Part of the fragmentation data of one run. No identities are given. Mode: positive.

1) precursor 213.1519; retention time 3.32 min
    Mz 79.060 Int 0.145
    Mz 81.075 Int 0.058
    Mz 83.055 Int 0.048
    Mz 91.059 Int 0.074
    Mz 93.075 Int 0.287
    Mz 95.054 Int 0.041
    Mz 97.069 Int 0.051
    Mz 105.049 Int 0.059
    Mz 105.075 Int 0.068
    Mz 107.090 Int 0.235
    Mz 133.105 Int 0.157
    Mz 135.121 Int 1.000
    Mz 136.124 Int 0.088
    Mz 149.136 Int 0.059
    Mz 177.131 Int 0.045

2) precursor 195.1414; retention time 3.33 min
    Mz 79.060 Int 0.273
    Mz 81.077 Int 0.071
    Mz 83.054 Int 0.050
    Mz 91.060 Int 0.258
    Mz 93.075 Int 0.397
    Mz 95.054 Int 0.105
    Mz 105.049 Int 0.175
    Mz 105.075 Int 0.061
    Mz 107.055 Int 0.082
    Mz 107.090 Int 0.222
    Mz 129.058 Int 0.097
    Mz 131.092 Int 0.050
    Mz 133.105 Int 0.095
    Mz 135.048 Int 0.054
    Mz 135.121 Int 1.000
    Mz 146.063 Int 0.060
    Mz 147.067 Int 0.059
    Mz 149.138 Int 0.061

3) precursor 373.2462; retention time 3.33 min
    Mz 84.050 Int 0.225
    Mz 84.086 Int 0.140
    Mz 86.102 Int 1.000
    Mz 102.060 Int 0.107
    Mz 110.076 Int 0.103
    Mz 120.085 Int 0.189
    Mz 129.070 Int 0.152
    Mz 129.107 Int 0.166
    Mz 130.090 Int 0.148
    Mz 132.106 Int 0.261
    Mz 141.070 Int 0.101
    Mz 146.063 Int 0.106
    Mz 196.149 Int 0.411
    Mz 197.132 Int 0.727
    Mz 214.158 Int 0.178
    Mz 215.144 Int 0.254
    Mz 224.146 Int 0.115
    Mz 242.154 Int 0.316
    Mz 243.137 Int 0.174
    Mz 252.143 Int 0.119
    Mz 312.161 Int 0.109
    Mz 315.174 Int 0.161

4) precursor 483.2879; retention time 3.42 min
    Mz 70.071 Int 0.360
    Mz 86.102 Int 0.693
    Mz 110.076 Int 0.255
    Mz 120.085 Int 0.678
    Mz 129.106 Int 0.409
    Mz 130.090 Int 0.269
    Mz 136.079 Int 0.909
    Mz 147.117 Int 0.527
    Mz 156.081 Int 0.218
    Mz 169.137 Int 0.414
    Mz 185.096 Int 0.671
    Mz 187.148 Int 0.356
    Mz 195.115 Int 0.214
    Mz 197.132 Int 0.561
    Mz 213.090 Int 0.535
    Mz 246.182 Int 0.340
    Mz 294.184 Int 0.514
    Mz 296.128 Int 0.522
    Mz 314.138 Int 0.336
    Mz 393.253 Int 0.260
    Mz 442.302 Int 0.353
    Mz 481.263 Int 1.000

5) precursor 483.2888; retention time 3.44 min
    Mz 70.071 Int 0.366
    Mz 86.102 Int 0.815
    Mz 110.076 Int 0.347
    Mz 120.086 Int 0.811
    Mz 129.107 Int 0.474
    Mz 130.091 Int 0.436
    Mz 136.080 Int 1.000
    Mz 147.117 Int 0.434
    Mz 156.081 Int 0.316
    Mz 169.138 Int 0.414
    Mz 173.132 Int 0.230
    Mz 185.095 Int 0.485
    Mz 187.147 Int 0.382
    Mz 197.132 Int 0.471
    Mz 213.090 Int 0.447
    Mz 229.159 Int 0.412
    Mz 246.182 Int 0.268
    Mz 294.185 Int 0.341
    Mz 296.128 Int 0.402
    Mz 314.138 Int 0.396
    Mz 442.304 Int 0.344
    Mz 481.262 Int 0.619

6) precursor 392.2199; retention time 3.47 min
    Mz 70.072 Int 0.119
    Mz 84.087 Int 0.205
    Mz 86.102 Int 0.842
    Mz 98.101 Int 0.387
    Mz 110.076 Int 0.275
    Mz 116.075 Int 0.159
    Mz 120.085 Int 1.000
    Mz 129.106 Int 0.291
    Mz 130.090 Int 0.160
    Mz 136.080 Int 0.520
    Mz 141.106 Int 0.148
    Mz 143.123 Int 0.129
    Mz 147.116 Int 0.165
    Mz 155.121 Int 0.285
    Mz 166.093 Int 0.154
    Mz 171.153 Int 0.135
    Mz 183.117 Int 0.125
    Mz 199.148 Int 0.398
    Mz 200.146 Int 0.263
    Mz 235.119 Int 0.160
    Mz 319.175 Int 0.903
    Mz 320.180 Int 0.132

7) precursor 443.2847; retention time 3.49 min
    Mz 84.086 Int 0.063
    Mz 86.102 Int 0.285
    Mz 107.053 Int 0.074
    Mz 110.076 Int 0.069
    Mz 116.075 Int 0.117
    Mz 120.085 Int 0.182
    Mz 136.080 Int 0.082
    Mz 143.122 Int 0.054
    Mz 147.047 Int 0.060
    Mz 187.148 Int 1.000
    Mz 188.151 Int 0.119
    Mz 201.126 Int 0.055
    Mz 205.138 Int 0.089
    Mz 206.121 Int 0.611
    Mz 207.124 Int 0.114
    Mz 215.142 Int 0.390
    Mz 220.136 Int 0.070
    Mz 229.157 Int 0.115
    Mz 276.209 Int 0.059
    Mz 277.195 Int 0.091
    Mz 294.221 Int 0.091
    Mz 425.245 Int 0.080

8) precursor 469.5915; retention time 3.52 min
    Mz 70.072 Int 0.167
    Mz 72.088 Int 0.144
    Mz 84.086 Int 0.155
    Mz 86.102 Int 0.760
    Mz 110.076 Int 0.330
    Mz 120.086 Int 1.000
    Mz 121.089 Int 0.159
    Mz 129.106 Int 0.559
    Mz 130.068 Int 0.167
    Mz 130.091 Int 0.213
    Mz 136.081 Int 0.250
    Mz 143.122 Int 0.244
    Mz 147.117 Int 0.228
    Mz 159.096 Int 0.469
    Mz 162.080 Int 0.142
    Mz 173.132 Int 0.366
    Mz 183.117 Int 0.164
    Mz 185.168 Int 0.208
    Mz 201.127 Int 0.188
    Mz 206.121 Int 0.203
    Mz 243.137 Int 0.188
    Mz 258.163 Int 0.239

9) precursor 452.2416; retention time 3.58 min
    Mz 70.070 Int 0.055
    Mz 86.102 Int 0.215
    Mz 100.081 Int 0.428
    Mz 110.076 Int 0.068
    Mz 116.075 Int 0.042
    Mz 120.086 Int 0.151
    Mz 136.080 Int 0.087
    Mz 146.086 Int 1.000
    Mz 147.090 Int 0.067
    Mz 147.118 Int 0.041
    Mz 156.071 Int 0.082
    Mz 159.116 Int 0.060
    Mz 166.089 Int 0.050
    Mz 175.124 Int 0.045
    Mz 187.110 Int 0.048
    Mz 213.163 Int 0.086
    Mz 239.178 Int 0.080
    Mz 241.158 Int 0.078
    Mz 259.170 Int 0.169

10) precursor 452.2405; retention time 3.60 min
    Mz 86.101 Int 0.282
    Mz 100.081 Int 0.336
    Mz 110.076 Int 0.099
    Mz 116.074 Int 0.048
    Mz 120.085 Int 0.202
    Mz 129.106 Int 0.073
    Mz 136.080 Int 0.099
    Mz 143.123 Int 0.059
    Mz 146.086 Int 1.000
    Mz 147.088 Int 0.105
    Mz 156.072 Int 0.088
    Mz 169.138 Int 0.052
    Mz 175.122 Int 0.060
    Mz 180.105 Int 0.070
    Mz 187.111 Int 0.047
    Mz 201.128 Int 0.050
    Mz 213.164 Int 0.091
    Mz 239.179 Int 0.075
    Mz 241.158 Int 0.084
    Mz 259.169 Int 0.195
    Mz 347.128 Int 0.051
    Mz 365.141 Int 0.050

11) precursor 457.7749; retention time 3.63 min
    Mz 72.087 Int 0.128
    Mz 84.087 Int 0.127
    Mz 86.102 Int 0.635
    Mz 110.075 Int 0.178
    Mz 120.085 Int 0.271
    Mz 129.107 Int 0.266
    Mz 130.091 Int 0.128
    Mz 136.079 Int 0.181
    Mz 147.117 Int 0.215
    Mz 169.137 Int 0.573
    Mz 185.168 Int 0.152
    Mz 186.129 Int 0.167
    Mz 187.113 Int 0.140
    Mz 197.131 Int 1.000
    Mz 200.143 Int 0.202
    Mz 201.127 Int 0.218
    Mz 203.124 Int 0.220
    Mz 215.143 Int 0.806
    Mz 229.158 Int 0.155
    Mz 246.184 Int 0.191
    Mz 328.170 Int 0.199
    Mz 377.225 Int 0.175

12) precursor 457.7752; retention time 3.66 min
    Mz 72.087 Int 0.300
    Mz 84.086 Int 0.291
    Mz 86.103 Int 1.000
    Mz 110.075 Int 0.635
    Mz 120.085 Int 0.890
    Mz 129.107 Int 0.375
    Mz 130.090 Int 0.233
    Mz 136.080 Int 0.514
    Mz 141.106 Int 0.247
    Mz 143.123 Int 0.251
    Mz 147.117 Int 0.528
    Mz 159.094 Int 0.307
    Mz 169.139 Int 0.557
    Mz 187.110 Int 0.314
    Mz 197.132 Int 0.527
    Mz 200.144 Int 0.424
    Mz 201.125 Int 0.448
    Mz 214.124 Int 0.267
    Mz 215.143 Int 0.527
    Mz 228.136 Int 0.259
    Mz 229.122 Int 0.244
    Mz 229.161 Int 0.240

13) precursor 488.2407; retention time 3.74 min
    Mz 86.102 Int 0.126
    Mz 102.059 Int 0.045
    Mz 108.049 Int 0.085
    Mz 120.085 Int 0.117
    Mz 122.065 Int 0.139
    Mz 126.060 Int 0.104
    Mz 136.080 Int 0.047
    Mz 138.059 Int 0.199
    Mz 166.054 Int 1.000
    Mz 167.057 Int 0.084
    Mz 170.122 Int 0.073
    Mz 185.169 Int 0.054
    Mz 295.169 Int 0.109
    Mz 488.241 Int 0.267

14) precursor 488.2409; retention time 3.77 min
    Mz 86.102 Int 0.722
    Mz 108.049 Int 0.094
    Mz 110.076 Int 0.132
    Mz 120.085 Int 0.238
    Mz 122.064 Int 0.150
    Mz 129.106 Int 0.084
    Mz 132.106 Int 0.218
    Mz 136.080 Int 0.201
    Mz 138.058 Int 0.203
    Mz 143.123 Int 0.086
    Mz 166.054 Int 1.000
    Mz 170.122 Int 0.088
    Mz 197.133 Int 0.211
    Mz 199.184 Int 0.482
    Mz 201.125 Int 0.098
    Mz 215.143 Int 0.141
    Mz 227.179 Int 0.188
    Mz 243.093 Int 0.223
    Mz 243.138 Int 0.460
    Mz 261.149 Int 0.092
    Mz 295.169 Int 0.126
    Mz 488.240 Int 0.241

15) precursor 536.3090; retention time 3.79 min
    Mz 86.102 Int 0.332
    Mz 116.075 Int 0.401
    Mz 120.085 Int 0.528
    Mz 129.105 Int 0.081
    Mz 130.090 Int 0.239
    Mz 132.070 Int 0.521
    Mz 136.080 Int 0.236
    Mz 157.101 Int 0.099
    Mz 166.090 Int 0.219
    Mz 185.169 Int 0.082
    Mz 187.148 Int 1.000
    Mz 188.150 Int 0.112
    Mz 215.143 Int 0.484
    Mz 223.110 Int 0.234
    Mz 225.162 Int 0.226
    Mz 243.173 Int 0.135
    Mz 245.153 Int 0.746
    Mz 246.154 Int 0.087
    Mz 253.156 Int 0.099
    Mz 263.142 Int 0.522
    Mz 273.147 Int 0.304
    Mz 322.179 Int 0.122

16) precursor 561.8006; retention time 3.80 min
    Mz 86.102 Int 0.474
    Mz 104.058 Int 0.175
    Mz 120.085 Int 0.225
    Mz 136.080 Int 0.150
    Mz 143.122 Int 0.120
    Mz 147.117 Int 0.190
    Mz 159.093 Int 0.135
    Mz 169.138 Int 0.131
    Mz 172.120 Int 0.420
    Mz 185.169 Int 0.430
    Mz 187.111 Int 0.415
    Mz 201.126 Int 0.182
    Mz 214.158 Int 0.229
    Mz 217.140 Int 1.000
    Mz 218.143 Int 0.178
    Mz 231.102 Int 0.123
    Mz 233.169 Int 0.175
    Mz 245.135 Int 0.301
    Mz 260.199 Int 0.137
    Mz 261.161 Int 0.140
    Mz 371.158 Int 0.133
    Mz 389.170 Int 0.133

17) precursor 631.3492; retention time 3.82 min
    Mz 72.087 Int 0.191
    Mz 86.102 Int 0.662
    Mz 120.085 Int 0.634
    Mz 136.080 Int 0.468
    Mz 143.122 Int 0.218
    Mz 147.118 Int 0.177
    Mz 180.105 Int 0.180
    Mz 183.152 Int 0.175
    Mz 185.169 Int 1.000
    Mz 187.147 Int 0.201
    Mz 199.184 Int 0.245
    Mz 201.126 Int 0.330
    Mz 213.163 Int 0.887
    Mz 215.144 Int 0.235
    Mz 229.124 Int 0.187
    Mz 233.170 Int 0.218
    Mz 243.139 Int 0.178
    Mz 261.165 Int 0.173
    Mz 326.248 Int 0.189
    Mz 340.203 Int 0.189
    Mz 432.254 Int 0.174
    Mz 560.314 Int 0.401

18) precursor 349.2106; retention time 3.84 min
    Mz 86.101 Int 0.362
    Mz 104.058 Int 0.144
    Mz 110.076 Int 1.000
    Mz 119.087 Int 0.082
    Mz 120.085 Int 0.337
    Mz 123.048 Int 0.100
    Mz 130.070 Int 0.203
    Mz 136.083 Int 0.135
    Mz 144.087 Int 0.132
    Mz 145.106 Int 0.177
    Mz 147.121 Int 0.171
    Mz 159.096 Int 0.080
    Mz 159.119 Int 0.151
    Mz 171.120 Int 0.096
    Mz 172.120 Int 0.129
    Mz 181.110 Int 0.149
    Mz 190.128 Int 0.351
    Mz 192.081 Int 0.116
    Mz 209.106 Int 0.351
    Mz 217.137 Int 0.122
    Mz 223.156 Int 0.096
    Mz 322.190 Int 0.109

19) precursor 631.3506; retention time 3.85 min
    Mz 86.102 Int 0.974
    Mz 120.085 Int 1.000
    Mz 129.106 Int 0.408
    Mz 136.080 Int 0.565
    Mz 159.095 Int 0.239
    Mz 169.137 Int 0.289
    Mz 173.131 Int 0.322
    Mz 180.107 Int 0.316
    Mz 183.153 Int 0.418
    Mz 185.168 Int 0.569
    Mz 187.147 Int 0.305
    Mz 197.132 Int 0.370
    Mz 201.128 Int 0.411
    Mz 211.148 Int 0.356
    Mz 213.163 Int 0.415
    Mz 215.143 Int 0.586
    Mz 229.123 Int 0.232
    Mz 243.138 Int 0.235
    Mz 294.221 Int 0.427
    Mz 316.189 Int 0.478
    Mz 323.094 Int 0.235
    Mz 357.182 Int 0.251

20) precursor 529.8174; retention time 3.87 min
    Mz 70.072 Int 0.203
    Mz 86.102 Int 1.000
    Mz 110.075 Int 0.166
    Mz 120.085 Int 0.725
    Mz 130.092 Int 0.254
    Mz 136.080 Int 0.324
    Mz 147.117 Int 0.294
    Mz 155.086 Int 0.429
    Mz 156.082 Int 0.203
    Mz 169.100 Int 0.216
    Mz 180.106 Int 0.173
    Mz 185.167 Int 0.174
    Mz 199.185 Int 0.790
    Mz 201.126 Int 0.280
    Mz 227.179 Int 0.389
    Mz 263.143 Int 0.187
    Mz 302.151 Int 0.233
    Mz 305.092 Int 0.207
    Mz 381.219 Int 0.172
    Mz 502.230 Int 0.177
    Mz 527.206 Int 0.577
    Mz 528.201 Int 0.222

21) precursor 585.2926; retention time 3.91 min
    Mz 86.102 Int 0.073
    Mz 116.075 Int 0.045
    Mz 120.085 Int 0.082
    Mz 122.065 Int 0.070
    Mz 126.059 Int 0.057
    Mz 138.059 Int 0.093
    Mz 143.122 Int 0.050
    Mz 166.054 Int 1.000
    Mz 167.057 Int 0.089
    Mz 228.137 Int 0.049
    Mz 251.142 Int 0.048
    Mz 295.168 Int 0.215
    Mz 296.171 Int 0.043
    Mz 412.257 Int 0.134
    Mz 541.269 Int 0.081
    Mz 585.294 Int 0.406

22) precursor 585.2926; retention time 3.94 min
    Mz 86.102 Int 0.112
    Mz 116.075 Int 0.053
    Mz 120.085 Int 0.122
    Mz 122.065 Int 0.081
    Mz 126.059 Int 0.044
    Mz 136.081 Int 0.042
    Mz 138.059 Int 0.131
    Mz 143.121 Int 0.063
    Mz 166.054 Int 1.000
    Mz 167.056 Int 0.089
    Mz 171.116 Int 0.093
    Mz 228.139 Int 0.098
    Mz 251.143 Int 0.059
    Mz 295.168 Int 0.250
    Mz 315.205 Int 0.069
    Mz 323.164 Int 0.047
    Mz 412.256 Int 0.206
    Mz 413.261 Int 0.052
    Mz 541.268 Int 0.093
    Mz 585.293 Int 0.434

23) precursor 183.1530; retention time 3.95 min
    Mz 72.087 Int 1.000
    Mz 97.975 Int 0.092
    Mz 136.080 Int 0.155
    Mz 156.978 Int 0.104
    Mz 174.989 Int 0.048
    Mz 176.986 Int 0.091

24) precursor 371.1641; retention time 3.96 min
    Mz 84.086 Int 0.044
    Mz 86.101 Int 0.062
    Mz 110.075 Int 0.070
    Mz 120.085 Int 0.098
    Mz 123.086 Int 0.026
    Mz 131.092 Int 0.036
    Mz 135.121 Int 0.032
    Mz 136.080 Int 0.061
    Mz 143.091 Int 0.032
    Mz 145.105 Int 0.047
    Mz 147.083 Int 0.030
    Mz 147.119 Int 0.035
    Mz 157.104 Int 0.028
    Mz 159.092 Int 0.029
    Mz 211.081 Int 0.027
    Mz 241.099 Int 0.172
    Mz 301.119 Int 0.029
    Mz 303.181 Int 0.089
    Mz 313.140 Int 0.031
    Mz 353.154 Int 0.053
    Mz 369.229 Int 0.102
    Mz 371.164 Int 1.000

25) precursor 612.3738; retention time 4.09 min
    Mz 86.102 Int 0.311
    Mz 143.122 Int 0.140
    Mz 157.138 Int 1.000
    Mz 171.118 Int 0.196
    Mz 185.132 Int 0.455
    Mz 185.170 Int 0.080
    Mz 199.111 Int 0.109
    Mz 204.139 Int 0.126
    Mz 227.106 Int 0.304
    Mz 242.154 Int 0.680
    Mz 243.155 Int 0.100
    Mz 270.185 Int 0.263
    Mz 284.200 Int 0.083
    Mz 301.153 Int 0.086
    Mz 318.179 Int 0.257
    Mz 327.243 Int 0.247
    Mz 340.188 Int 0.204
    Mz 341.219 Int 0.115
    Mz 355.237 Int 0.227
    Mz 431.263 Int 0.151
    Mz 454.233 Int 0.111
    Mz 454.305 Int 0.124

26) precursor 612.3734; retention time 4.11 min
    Mz 86.102 Int 0.335
    Mz 143.122 Int 0.161
    Mz 157.138 Int 1.000
    Mz 158.140 Int 0.104
    Mz 171.117 Int 0.215
    Mz 185.132 Int 0.492
    Mz 185.168 Int 0.086
    Mz 199.111 Int 0.108
    Mz 204.138 Int 0.116
    Mz 227.106 Int 0.328
    Mz 242.153 Int 0.747
    Mz 243.155 Int 0.101
    Mz 270.184 Int 0.281
    Mz 301.152 Int 0.082
    Mz 318.181 Int 0.260
    Mz 327.242 Int 0.229
    Mz 340.189 Int 0.190
    Mz 341.220 Int 0.116
    Mz 355.237 Int 0.226
    Mz 431.263 Int 0.174
    Mz 454.232 Int 0.114
    Mz 454.305 Int 0.130

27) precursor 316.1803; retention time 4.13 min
    Mz 70.072 Int 0.082
    Mz 84.086 Int 0.227
    Mz 86.101 Int 0.209
    Mz 93.075 Int 0.101
    Mz 105.075 Int 0.091
    Mz 107.054 Int 0.099
    Mz 119.091 Int 0.140
    Mz 120.084 Int 0.081
    Mz 132.086 Int 0.084
    Mz 133.106 Int 0.253
    Mz 134.064 Int 0.171
    Mz 145.106 Int 0.095
    Mz 147.120 Int 0.084
    Mz 148.079 Int 1.000
    Mz 156.081 Int 0.200
    Mz 157.082 Int 0.114
    Mz 159.121 Int 0.162
    Mz 166.091 Int 0.544
    Mz 175.151 Int 0.103
    Mz 176.074 Int 0.194
    Mz 194.085 Int 0.635
    Mz 310.164 Int 0.123

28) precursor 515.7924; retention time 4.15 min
    Mz 70.070 Int 0.153
    Mz 86.102 Int 0.223
    Mz 110.076 Int 0.088
    Mz 120.085 Int 0.968
    Mz 121.088 Int 0.120
    Mz 129.106 Int 0.112
    Mz 130.090 Int 0.101
    Mz 136.079 Int 0.119
    Mz 147.117 Int 0.172
    Mz 159.094 Int 0.090
    Mz 177.106 Int 0.085
    Mz 183.151 Int 0.245
    Mz 203.122 Int 0.122
    Mz 211.146 Int 0.102
    Mz 226.155 Int 0.120
    Mz 244.167 Int 1.000
    Mz 245.171 Int 0.147
    Mz 251.125 Int 0.098
    Mz 268.168 Int 0.132
    Mz 276.139 Int 0.138
    Mz 454.302 Int 0.158
    Mz 513.274 Int 0.080

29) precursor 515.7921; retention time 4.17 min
    Mz 70.071 Int 0.114
    Mz 86.101 Int 0.089
    Mz 110.077 Int 0.128
    Mz 116.074 Int 0.094
    Mz 120.085 Int 1.000
    Mz 121.088 Int 0.097
    Mz 129.106 Int 0.081
    Mz 136.080 Int 0.099
    Mz 143.121 Int 0.092
    Mz 147.117 Int 0.152
    Mz 180.107 Int 0.104
    Mz 183.152 Int 0.219
    Mz 211.147 Int 0.095
    Mz 226.160 Int 0.081
    Mz 229.159 Int 0.139
    Mz 244.168 Int 0.609
    Mz 245.172 Int 0.102
    Mz 437.301 Int 0.116
    Mz 454.301 Int 0.116
    Mz 462.267 Int 0.123
    Mz 473.204 Int 0.079
    Mz 513.278 Int 0.117

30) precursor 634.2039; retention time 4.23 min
    Mz 534.222 Int 0.116
    Mz 536.237 Int 1.000
    Mz 537.239 Int 0.334
    Mz 538.238 Int 0.098
    Mz 554.245 Int 0.075

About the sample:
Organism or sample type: Mus musculus
MS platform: impact
Study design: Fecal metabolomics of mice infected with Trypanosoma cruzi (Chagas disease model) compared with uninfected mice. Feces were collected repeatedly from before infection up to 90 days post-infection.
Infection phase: post
Treatment: Trypanosoma cruzi infection (CL+Luc)
Latitude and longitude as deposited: 32.84 N, 117.26 W
Health: Chagas disease (infected)
Extract: 50% methanol
Time: day 64 post-infection
Method: LC-MS C18 positive ESI, maXis Impact
Material: feces
